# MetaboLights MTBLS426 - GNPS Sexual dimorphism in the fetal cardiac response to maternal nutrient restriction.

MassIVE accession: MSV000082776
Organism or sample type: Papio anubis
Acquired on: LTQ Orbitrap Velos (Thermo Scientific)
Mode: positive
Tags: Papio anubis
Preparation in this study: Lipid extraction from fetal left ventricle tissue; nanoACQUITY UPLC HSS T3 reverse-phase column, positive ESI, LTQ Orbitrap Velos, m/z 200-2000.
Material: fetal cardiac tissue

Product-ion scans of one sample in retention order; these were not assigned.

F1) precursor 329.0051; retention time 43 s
#peak_mz	INTENSITY
98.895	22
102.048	42
174.934	67
176.921	95
185.031	84
209.176	34
234.141	56
239.242	66
251.084	328
252.975	1000
255.116	128
265.176	32
269.177	27
272.060	35
284.879	102
311.188	102
312.210	47
320.748	193

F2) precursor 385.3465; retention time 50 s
#peak_mz	INTENSITY
97.051	266
135.045	93
149.174	38
158.980	23
167.053	46
173.167	19
189.183	48
191.246	29
201.183	52
227.167	66
229.103	90
231.211	110
241.294	72
259.269	275
264.141	59
272.178	42
289.152	38
311.109	61
325.133	117
330.320	106
338.314	91
343.317	70
349.197	40
353.284	46
357.724	33
358.875	130
367.269	1000
368.069	211

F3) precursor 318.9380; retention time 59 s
#peak_mz	INTENSITY
108.992	87
149.083	35
157.144	89
205.073	41
211.149	107
231.115	41
258.949	117
261.261	47
283.329	46
291.338	115
300.245	241
301.141	1000
302.331	180

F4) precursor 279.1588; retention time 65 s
#peak_mz	INTENSITY
90.900	17
98.127	21
113.049	17
119.028	14
148.988	398
166.974	35
178.989	21
195.180	68
197.054	92
204.090	66
205.049	1000
218.990	35
221.091	38
234.908	25
238.161	19
251.059	35
252.872	22
261.146	105
262.322	27

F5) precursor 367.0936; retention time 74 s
#peak_mz	INTENSITY
110.963	14
115.091	26
169.052	21
227.259	31
233.276	37
283.244	44
290.197	15
291.261	33
307.026	48
308.976	1000
322.309	27
323.256	80
326.094	33
332.269	43
338.418	28
340.194	347
341.189	17
349.215	341

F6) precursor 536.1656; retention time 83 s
#peak_mz	INTENSITY
201.129	13
239.218	15
280.991	205
298.110	14
299.085	63
341.177	16
439.317	30
475.917	53
492.141	42
495.301	18
501.590	21
503.178	482
503.860	15
517.212	12
519.193	1000
520.006	12

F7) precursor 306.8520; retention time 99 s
#peak_mz	INTENSITY
137.140	160
150.948	110
159.103	53
163.044	467
165.020	127
177.079	329
179.146	104
195.165	144
243.162	160
244.175	234
245.142	109
247.231	490
248.974	228
260.247	139
263.082	63
275.186	158
279.151	106
289.200	1000

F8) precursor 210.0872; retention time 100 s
#peak_mz	INTENSITY
110.021	57
149.882	42
152.839	67
168.097	1000
180.005	103
182.019	83
192.090	121
193.159	145

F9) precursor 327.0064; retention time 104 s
#peak_mz	INTENSITY
98.991	23
111.050	20
139.127	31
174.928	217
177.171	140
181.048	23
210.084	45
211.222	13
225.195	28
239.177	46
251.016	1000
253.261	65
267.316	37
268.011	19
309.116	249

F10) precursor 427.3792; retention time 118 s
#peak_mz	INTENSITY
85.081	25
111.018	78
123.029	32
128.961	97
185.150	67
203.184	18
210.057	24
267.196	15
269.149	1000
287.314	283
288.058	15
296.725	12
297.328	18
315.148	107
320.767	12
323.081	12
328.951	19
336.974	36
353.379	19
364.845	16
368.035	20
381.263	13
383.048	32
385.863	26
407.881	13
408.950	41
411.404	21

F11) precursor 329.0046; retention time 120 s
#peak_mz	INTENSITY
98.987	44
136.999	97
165.106	44
175.020	62
187.099	55
191.102	149
203.174	50
209.081	193
218.183	67
237.122	33
238.811	66
251.062	1000
251.974	90
252.896	533
255.111	188
259.327	40
261.323	69
269.055	190
271.019	65
285.088	46
288.110	126
306.265	74
311.309	172

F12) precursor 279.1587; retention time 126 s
#peak_mz	INTENSITY
109.113	30
149.102	315
164.154	13
167.050	66
204.220	43
205.148	1000
219.087	127
221.155	12
223.055	13
237.235	37
237.919	33
253.047	40
261.273	130

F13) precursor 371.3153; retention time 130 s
#peak_mz	INTENSITY
83.112	96
111.125	312
128.972	458
142.035	35
147.077	276
169.052	73
189.194	37
193.056	36
200.204	60
207.071	40
213.230	128
223.225	172
231.294	46
235.054	37
240.085	61
241.202	663
251.197	62
257.251	95
259.238	765
268.287	57
272.124	127
273.167	166
297.348	54
310.248	299
311.202	187
322.015	49
325.263	113
330.220	77
344.368	141
351.668	53
353.401	154
354.422	302
355.219	1000
357.290	89

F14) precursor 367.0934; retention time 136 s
#peak_mz	INTENSITY
114.032	18
114.988	37
121.109	19
122.964	23
128.948	18
158.843	15
225.283	21
233.266	17
265.152	19
267.255	34
276.935	25
293.273	34
294.843	33
297.210	45
304.959	12
307.179	44
308.992	1000
321.347	25
324.916	32
325.805	19
331.003	15
340.119	429
349.309	287
350.062	43

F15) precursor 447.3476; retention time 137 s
#peak_mz	INTENSITY
128.880	42
141.104	666
149.084	72
285.772	72
289.217	1000
307.182	243
327.161	23
333.179	62
341.116	65
341.969	45
350.098	23
353.376	67
383.831	58
386.861	24
390.361	41
403.263	100
404.805	58
411.080	104
416.288	49
429.118	125
430.337	367
431.245	616

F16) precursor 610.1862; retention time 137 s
#peak_mz	INTENSITY
184.057	22
239.229	19
267.116	12
281.063	163
355.141	1000
355.956	62
371.216	103
373.113	19
414.458	52
415.199	11
512.462	33
550.185	121
566.158	18
580.792	37
592.078	94
592.876	125
593.623	43

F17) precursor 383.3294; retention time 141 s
#peak_mz	INTENSITY
113.031	165
123.128	81
145.104	62
163.207	167
171.115	115
175.097	90
181.894	82
215.186	54
225.219	36
267.112	47
282.181	35
300.910	117
309.291	55
313.331	172
322.946	416
339.103	84
341.884	111
355.327	31
357.021	182
365.342	1000
366.254	203

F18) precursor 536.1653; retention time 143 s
#peak_mz	INTENSITY
195.082	11
281.118	377
283.012	13
297.252	11
299.078	122
350.041	15
388.159	24
391.416	48
415.040	53
422.180	27
436.238	24
476.186	31
476.855	19
491.319	16
503.215	484
511.067	18
517.676	64
519.206	1000

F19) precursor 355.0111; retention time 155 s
#peak_mz	INTENSITY
103.128	167
137.085	152
147.186	133
149.195	55
175.103	169
207.089	157
209.257	265
225.254	71
235.130	280
243.003	180
244.245	77
249.246	69
254.023	94
255.160	162
257.001	115
259.172	127
263.266	176
267.023	130
273.167	125
279.314	664
293.229	193
295.116	256
297.090	232
299.335	47
309.221	730
310.161	68
319.130	159
322.203	127
323.167	195
337.160	1000
338.329	721
347.380	715

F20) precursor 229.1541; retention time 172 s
#peak_mz	INTENSITY
68.021	83
70.076	325
94.959	108
99.042	93
116.119	388
127.104	204
130.067	123
142.160	157
155.179	646
169.122	470
172.162	97
173.162	183
182.109	50
183.147	1000
185.060	69
194.919	106
197.192	102
201.126	61
215.267	244
222.159	155

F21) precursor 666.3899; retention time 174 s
#peak_mz	INTENSITY
177.031	27
191.009	11
221.053	22
235.048	23
251.890	17
265.146	17
279.170	16
309.222	14
323.176	17
353.241	23
367.310	15
397.252	11
411.354	14
455.324	16
499.319	15
503.412	10
543.356	28
547.436	14
561.331	14
587.343	16
603.496	18
605.545	13
631.429	284
649.404	1000
650.261	10
657.628	228

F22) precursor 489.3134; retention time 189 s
#peak_mz	INTENSITY
102.067	174
111.073	15
113.060	13
117.091	33
124.080	156
131.070	49
133.086	1000
146.094	67
155.099	100
168.106	28
175.096	46
177.112	405
199.125	54
219.123	12
221.138	94
239.151	13
265.164	24
309.190	14
320.111	10
321.114	22
375.172	25
376.175	148
377.178	249
432.235	19
433.241	77

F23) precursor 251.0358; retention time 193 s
#peak_mz	INTENSITY
109.027	27
119.049	67
123.080	69
126.022	1000
131.156	31
136.062	653
137.046	134
137.065	371
170.206	33
186.002	34
191.107	36
192.063	263
201.148	28
203.236	32
205.160	41
215.179	39
233.121	37
233.150	55

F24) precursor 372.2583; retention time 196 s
#peak_mz	INTENSITY
89.118	74
130.162	60
133.052	103
134.057	59
172.978	40
177.095	181
178.120	139
184.044	107
221.259	36
222.195	58
229.174	668
236.853	71
240.036	60
252.063	46
259.272	126
260.149	200
266.285	113
273.120	37
274.284	63
283.250	74
284.228	80
286.721	89
289.126	82
290.101	454
291.061	155
298.133	39
312.073	36
313.376	64
328.403	35
337.367	117
341.291	45
342.387	38
354.134	213
355.170	1000
356.141	157
363.341	207

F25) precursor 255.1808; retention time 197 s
#peak_mz	INTENSITY
81.093	18
105.007	14
106.020	10
109.033	26
125.006	15
133.914	42
137.015	15
142.130	11
149.016	28
163.185	17
167.119	25
172.921	290
173.924	66
177.009	15
181.093	35
185.043	13
187.012	665
188.107	36
193.186	27
195.063	1000
196.124	103
197.964	27
199.131	17
209.155	48
219.160	75
220.048	31
223.271	40
228.203	18
237.195	301
238.113	20
239.210	28

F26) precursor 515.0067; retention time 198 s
#peak_mz	INTENSITY
104.992	322
186.972	28
186.995	1000
228.983	12
268.998	449

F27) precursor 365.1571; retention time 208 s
#peak_mz	INTENSITY
101.892	31
119.886	34
137.922	32
160.901	175
176.874	93
196.878	123
242.953	33
280.101	32
281.941	35
300.879	46
327.770	35
332.307	33
365.157	1000

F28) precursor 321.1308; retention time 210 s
#peak_mz	INTENSITY
133.062	82
166.998	144
171.142	209
179.038	44
185.095	99
193.996	70
209.075	144
233.068	63
245.142	52
259.203	56
262.198	150
265.250	154
303.052	1000
304.234	58

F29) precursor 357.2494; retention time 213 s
#peak_mz	INTENSITY
109.998	11
142.126	37
144.058	32
152.097	12
169.121	22
197.161	13
229.221	1000
230.172	66
233.264	13
245.293	27
259.270	39
265.232	37
285.969	16
287.020	26
288.146	22
298.248	520
299.246	18
313.191	13
339.360	66
340.015	20
340.773	50
348.780	140

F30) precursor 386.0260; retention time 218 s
#peak_mz	INTENSITY
108.918	12
131.006	23
135.001	20
145.114	20
174.039	12
175.007	11
181.943	13
188.177	14
205.254	40
219.116	17
231.223	23
235.205	13
244.217	29
247.745	17
250.235	25
251.151	33
255.232	38
259.150	37
268.218	18
268.918	41
280.317	31
283.143	16
288.239	19
312.303	19
323.231	140
340.378	19
341.387	49
342.117	36
343.744	41
350.424	23
351.185	39
354.348	13
358.424	87
367.379	367
368.738	167
377.832	1000
